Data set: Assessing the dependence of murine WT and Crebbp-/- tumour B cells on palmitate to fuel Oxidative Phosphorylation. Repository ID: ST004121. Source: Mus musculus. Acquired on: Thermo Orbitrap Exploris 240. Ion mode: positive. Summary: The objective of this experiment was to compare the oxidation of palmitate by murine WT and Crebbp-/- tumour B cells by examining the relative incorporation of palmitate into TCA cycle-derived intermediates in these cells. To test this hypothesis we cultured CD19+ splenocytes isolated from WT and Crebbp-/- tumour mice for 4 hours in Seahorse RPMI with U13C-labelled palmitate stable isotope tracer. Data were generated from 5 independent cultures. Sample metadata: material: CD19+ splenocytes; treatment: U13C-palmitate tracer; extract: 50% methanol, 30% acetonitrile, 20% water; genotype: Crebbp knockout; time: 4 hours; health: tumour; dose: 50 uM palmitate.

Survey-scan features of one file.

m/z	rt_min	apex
119.082	21.48	5.0e5
101.071	21.48	2.4e5
110.071	21.48	1.3e5
122.071	21.48	1.1e5
125.082	21.48	1.1e5
97.076	21.48	8.3e4
144.077	21.48	6.0e4
172.072	21.51	8.1e4
195.123	21.54	8.4e4
194.085	21.55	7.9e5
215.094	21.57	7.7e4
103.087	21.59	5.8e5
98.071	21.59	3.0e5
95.061	21.63	1.4e6
194.085	21.68	7.6e5
95.061	21.71	1.4e6
85.076	21.74	1.5e6
103.087	21.74	8.8e5
98.071	21.74	6.8e5
101.071	21.74	2.7e5
124.087	21.74	2.5e5
97.076	21.74	8.5e4
202.078	21.76	1.2e6
194.085	21.76	7.3e5
95.061	21.77	1.5e6
215.094	21.77	8.2e4
202.078	21.82	1.2e6
212.089	21.88	1.6e5
202.078	21.95	1.3e6
194.085	21.95	8.6e5
85.076	22.01	1.3e6
98.071	22.01	6.4e5
103.087	22.01	5.4e5
124.087	22.01	2.7e5
214.091	22.03	1.0e6
85.076	22.09	1.4e6
98.071	22.09	9.1e5
103.087	22.09	7.5e5
124.087	22.09	3.4e5
101.071	22.09	2.4e5
110.071	22.09	1.1e5
202.078	22.12	1.3e6
194.085	22.21	9.1e5
212.089	22.21	1.9e5
202.078	22.24	1.2e6
214.091	22.26	1.0e6
215.094	22.32	8.8e4
212.090	22.34	1.7e5
194.085	22.38	9.2e5
195.123	22.40	9.2e4
85.076	22.42	1.1e6
103.087	22.42	6.6e5
101.071	22.42	1.6e5
110.071	22.42	1.0e5
214.091	22.48	1.1e6
212.088	22.53	2.1e5
195.123	22.67	9.6e4
194.085	22.71	8.8e5
118.086	22.76	4.1e5
212.088	22.76	2.0e5
194.085	22.87	9.7e5
186.124	22.92	5.7e5
